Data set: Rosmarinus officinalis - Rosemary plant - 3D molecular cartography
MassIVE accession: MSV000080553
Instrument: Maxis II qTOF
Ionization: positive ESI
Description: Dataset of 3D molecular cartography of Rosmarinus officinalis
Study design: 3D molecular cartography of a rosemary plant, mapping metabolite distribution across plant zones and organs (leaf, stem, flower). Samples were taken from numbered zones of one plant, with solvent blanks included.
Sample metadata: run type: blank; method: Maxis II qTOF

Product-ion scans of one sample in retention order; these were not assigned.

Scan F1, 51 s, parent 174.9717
strong (>30%): 151.941 174.971
medium (5-30%): 147.073 152.997 163.974

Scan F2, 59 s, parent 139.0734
strong (>30%): 139.073
medium (5-30%): 79.024 116.966

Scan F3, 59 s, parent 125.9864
strong (>30%): 84.960
medium (5-30%): 83.021 115.028

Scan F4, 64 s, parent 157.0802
strong (>30%): 133.976 157.082
medium (5-30%): 70.012 93.058 115.954

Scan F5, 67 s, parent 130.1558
strong (>30%): 130.160
medium (5-30%): 119.022
weak (<5%): 113.973

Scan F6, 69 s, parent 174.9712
strong (>30%): 156.960 174.969
medium (5-30%): 92.900 133.987 156.996

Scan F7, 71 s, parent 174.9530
strong (>30%): 92.945 97.088 115.956 133.928
medium (5-30%): 152.140

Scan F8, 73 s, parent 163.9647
strong (>30%): 105.937 133.981 140.997 142.987 163.965
medium (5-30%): 122.989
weak (<5%): 134.107

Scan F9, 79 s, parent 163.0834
strong (>30%): 139.981 163.084
medium (5-30%): 126.026 136.069 141.159

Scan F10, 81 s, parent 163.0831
strong (>30%): 163.083
medium (5-30%): 98.018 135.990 149.056 149.980 151.998

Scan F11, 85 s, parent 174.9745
strong (>30%): 156.961 174.974
medium (5-30%): 112.008 126.906 131.076 141.067 151.939 151.993

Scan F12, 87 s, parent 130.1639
strong (>30%): 117.013

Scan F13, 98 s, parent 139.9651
strong (>30%): 95.971 98.954

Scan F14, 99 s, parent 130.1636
strong (>30%): 76.721 78.750 113.226 119.018

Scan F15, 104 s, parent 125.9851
strong (>30%): 84.960
weak (<5%): 83.960

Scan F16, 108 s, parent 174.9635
strong (>30%): 92.899 133.932 138.978 172.966

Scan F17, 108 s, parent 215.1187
strong (>30%): 78.985 143.034 197.079
medium (5-30%): 174.943

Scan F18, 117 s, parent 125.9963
strong (>30%): 84.959
medium (5-30%): 102.973 125.993
weak (<5%): 74.006

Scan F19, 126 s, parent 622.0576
strong (>30%): 168.974 246.926 247.939 249.990 263.915 285.950 290.926 349.951 351.958 373.961 395.981 413.983
medium (5-30%): 394.977 397.185

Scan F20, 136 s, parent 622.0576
strong (>30%): 290.927 309.948 331.944 352.959 393.974 455.971 477.991 540.017
medium (5-30%): 207.913 213.921 246.920 289.944 391.972 413.987

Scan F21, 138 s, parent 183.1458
strong (>30%): 141.955 159.967
medium (5-30%): 96.050 112.957 130.967 131.076 131.975 139.981 160.972 177.977

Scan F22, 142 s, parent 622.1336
strong (>30%): 229.920 244.918 270.943 291.941 302.891 413.979

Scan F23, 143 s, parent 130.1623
strong (>30%): 130.162
medium (5-30%): 130.056 130.081 130.263

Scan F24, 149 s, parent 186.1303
strong (>30%): 127.092 163.003 163.117 181.122
medium (5-30%): 101.037 177.021
weak (<5%): 181.142

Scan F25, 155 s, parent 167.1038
strong (>30%): 84.959 125.987 143.994 167.103
medium (5-30%): 85.972 102.968 125.085 139.098 144.020 146.031

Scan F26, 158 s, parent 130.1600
strong (>30%): 130.158
medium (5-30%): 84.048 84.084 88.947 111.974 117.009 121.030 128.004

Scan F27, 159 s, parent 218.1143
strong (>30%): 218.115
medium (5-30%): 120.082 156.994 176.976 199.961
weak (<5%): 195.000 216.113

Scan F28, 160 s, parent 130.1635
strong (>30%): 89.510

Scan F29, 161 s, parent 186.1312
strong (>30%): 127.097 163.114 181.126 186.132
medium (5-30%): 97.050 102.972 107.052 127.058 145.100 163.140
weak (<5%): 125.063

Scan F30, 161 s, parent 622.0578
strong (>30%): 245.930 246.828 267.944 289.946 290.926 310.942 391.979 455.996 476.010 539.987
medium (5-30%): 311.974

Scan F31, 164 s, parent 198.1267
strong (>30%): 174.972
medium (5-30%): 187.133 192.982

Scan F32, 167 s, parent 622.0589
strong (>30%): 225.931 269.936 285.956 287.949 289.940 310.939 351.958 414.970 435.980 455.975 477.981 540.026
medium (5-30%): 162.970 292.899

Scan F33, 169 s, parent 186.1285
strong (>30%): 163.117 186.125
medium (5-30%): 95.014 99.061 144.077 145.106 181.127 184.081
weak (<5%): 164.112 172.945

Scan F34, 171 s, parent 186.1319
strong (>30%): 163.115 186.132
medium (5-30%): 75.024 84.961 97.097 99.058 127.092 134.963 145.104 153.098 181.122 181.155

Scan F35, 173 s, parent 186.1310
strong (>30%): 163.115 186.132
medium (5-30%): 97.989 107.053 116.949 118.963 125.932 127.093 131.975 145.100 163.137 181.008 181.124 181.161

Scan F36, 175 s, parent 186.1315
strong (>30%): 163.117
medium (5-30%): 107.050 127.094 131.975 145.109 181.119 186.133
weak (<5%): 115.958

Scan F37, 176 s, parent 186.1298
strong (>30%): 127.094 163.113 181.121 186.133
medium (5-30%): 93.035 107.904 126.971 145.105 163.946 164.122 181.102 182.969

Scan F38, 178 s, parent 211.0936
strong (>30%): 211.093
medium (5-30%): 84.958 149.134 178.011

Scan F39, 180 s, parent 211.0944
strong (>30%): 211.093
medium (5-30%): 188.927
weak (<5%): 192.962

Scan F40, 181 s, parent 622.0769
strong (>30%): 227.979 228.901 246.918 287.946 288.935 331.932 455.996 539.993
medium (5-30%): 329.777 619.605

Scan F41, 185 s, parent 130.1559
strong (>30%): 130.046 130.159
medium (5-30%): 129.930 130.088

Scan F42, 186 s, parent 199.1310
strong (>30%): 199.130
medium (5-30%): 80.949 123.077 138.103 157.952 158.960 176.979
weak (<5%): 144.087

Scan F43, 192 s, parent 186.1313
strong (>30%): 163.115 186.134
medium (5-30%): 73.087 93.041 120.050 127.095 127.113 128.101 133.099 135.085 145.103 145.124 163.091 181.125

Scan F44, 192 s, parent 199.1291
strong (>30%): 199.132
medium (5-30%): 136.931 159.136 175.960 193.983

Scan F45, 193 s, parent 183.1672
strong (>30%): 72.082 156.138
weak (<5%): 159.972

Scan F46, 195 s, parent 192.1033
strong (>30%): 192.102
medium (5-30%): 96.081 145.184 150.104 169.033

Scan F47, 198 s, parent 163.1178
strong (>30%): 99.064 127.092 128.051 149.063 151.060
medium (5-30%): 139.981 140.009 140.063 152.034 152.061
weak (<5%): 149.139

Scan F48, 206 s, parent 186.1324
strong (>30%): 163.115 186.133
medium (5-30%): 79.023 127.092 145.105 181.125
weak (<5%): 99.064 173.074

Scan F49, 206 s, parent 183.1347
strong (>30%): 72.083 156.138 183.135
medium (5-30%): 141.956 146.079 159.968
weak (<5%): 177.975

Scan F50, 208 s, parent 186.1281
strong (>30%): 145.103 163.114 181.124 186.131
medium (5-30%): 79.020 85.114 127.091 143.088
weak (<5%): 75.030 89.048 96.025 141.824

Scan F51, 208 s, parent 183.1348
strong (>30%): 156.136
medium (5-30%): 70.063 72.081 80.944 97.968 130.967 131.981 141.959 146.074 153.977 159.963 177.980
weak (<5%): 131.954

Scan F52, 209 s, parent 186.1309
strong (>30%): 163.116 186.130
medium (5-30%): 75.029 127.093 145.106 181.126
weak (<5%): 89.044

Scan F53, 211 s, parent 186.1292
strong (>30%): 163.114
medium (5-30%): 127.091 145.101 181.125 186.132
weak (<5%): 79.021

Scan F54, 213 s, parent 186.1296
strong (>30%): 163.114 186.130
medium (5-30%): 127.092 145.105 163.143 181.124
weak (<5%): 79.021

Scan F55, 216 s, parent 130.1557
strong (>30%): 130.159
medium (5-30%): 85.038 88.906 128.046

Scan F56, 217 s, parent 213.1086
strong (>30%): 213.109
medium (5-30%): 143.996 149.134 155.960 171.964 190.123

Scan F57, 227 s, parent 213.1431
strong (>30%): 213.146
medium (5-30%): 194.521 209.795

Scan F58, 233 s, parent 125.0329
strong (>30%): 125.032
medium (5-30%): 102.970

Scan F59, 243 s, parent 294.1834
strong (>30%): 233.130
medium (5-30%): 84.086 129.068 141.067 155.087 190.079 191.084 194.978 204.101 205.094 218.105

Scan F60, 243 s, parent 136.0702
strong (>30%): 136.072
medium (5-30%): 115.969

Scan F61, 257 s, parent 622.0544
strong (>30%): 224.920 245.934 270.918 413.967 542.188

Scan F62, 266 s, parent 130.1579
strong (>30%): 130.156
medium (5-30%): 107.947 118.918

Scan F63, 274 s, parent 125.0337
strong (>30%): 125.059 125.078

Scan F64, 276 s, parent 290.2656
strong (>30%): 242.243 290.269
medium (5-30%): 243.253

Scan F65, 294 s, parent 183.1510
strong (>30%): 72.083 113.027 113.964 123.039 141.959 151.961 156.136
medium (5-30%): 96.941 140.951

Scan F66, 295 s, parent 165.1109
strong (>30%): 165.113
medium (5-30%): 114.971 134.010 148.082
weak (<5%): 147.944

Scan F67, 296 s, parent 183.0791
strong (>30%): 105.036 156.149 159.968 183.082
medium (5-30%): 97.965 112.048 115.977 125.070 169.077
weak (<5%): 105.140

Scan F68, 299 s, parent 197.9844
strong (>30%): 174.971
medium (5-30%): 95.015 192.993

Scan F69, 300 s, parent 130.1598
strong (>30%): 71.062 130.157
medium (5-30%): 125.981 126.832

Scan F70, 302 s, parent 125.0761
strong (>30%): 83.063 84.958

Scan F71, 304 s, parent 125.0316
strong (>30%): 97.031 97.076 125.034
medium (5-30%): 84.960

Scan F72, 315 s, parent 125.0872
strong (>30%): 125.032 125.077

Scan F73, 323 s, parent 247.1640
strong (>30%): 124.084
medium (5-30%): 125.090 165.114 189.116 233.044 247.160
weak (<5%): 124.155

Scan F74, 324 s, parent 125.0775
strong (>30%): 95.210

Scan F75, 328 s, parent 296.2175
strong (>30%): 107.053 149.059 167.069
medium (5-30%): 87.939 108.845 166.138

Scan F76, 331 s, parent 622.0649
strong (>30%): 190.971 204.968 290.923 309.951 311.943 353.957 476.002 477.989 540.032
medium (5-30%): 246.267

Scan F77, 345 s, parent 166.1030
strong (>30%): 124.088 149.091
medium (5-30%): 105.889 125.079 137.853 139.999 162.018

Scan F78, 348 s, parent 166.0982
strong (>30%): 166.100
medium (5-30%): 108.044 124.085
weak (<5%): 133.962

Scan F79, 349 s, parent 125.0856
strong (>30%): 74.566 109.178
medium (5-30%): 90.724

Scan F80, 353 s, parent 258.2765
strong (>30%): 258.279
medium (5-30%): 167.057 184.138 230.249 241.956
weak (<5%): 238.926

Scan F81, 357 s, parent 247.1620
strong (>30%): 124.085
medium (5-30%): 72.951 82.085 206.125 247.164

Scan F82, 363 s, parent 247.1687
strong (>30%): 124.086
medium (5-30%): 206.142 245.064

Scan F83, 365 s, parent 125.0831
strong (>30%): 125.084
medium (5-30%): 103.570 104.156 109.456 111.292

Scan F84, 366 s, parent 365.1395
strong (>30%): 194.995 306.013

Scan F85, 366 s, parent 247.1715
strong (>30%): 124.086
medium (5-30%): 148.092 202.132 221.143

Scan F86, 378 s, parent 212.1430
strong (>30%): 212.142
medium (5-30%): 169.087 170.094 180.068

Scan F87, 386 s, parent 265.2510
strong (>30%): 265.251
medium (5-30%): 193.376 247.234

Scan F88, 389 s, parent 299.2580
strong (>30%): 263.233 299.260
medium (5-30%): 109.100 111.971 121.102 123.115 149.142 157.121 161.131 179.181 197.189 253.258 281.248
weak (<5%): 143.105

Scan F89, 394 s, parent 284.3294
strong (>30%): 284.327
medium (5-30%): 201.099 266.155

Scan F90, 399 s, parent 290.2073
strong (>30%): 290.208
medium (5-30%): 121.172

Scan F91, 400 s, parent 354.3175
strong (>30%): 200.130 331.300 354.320
medium (5-30%): 158.980 161.098 164.109 182.114 221.190 237.199 312.251 319.249
weak (<5%): 112.073
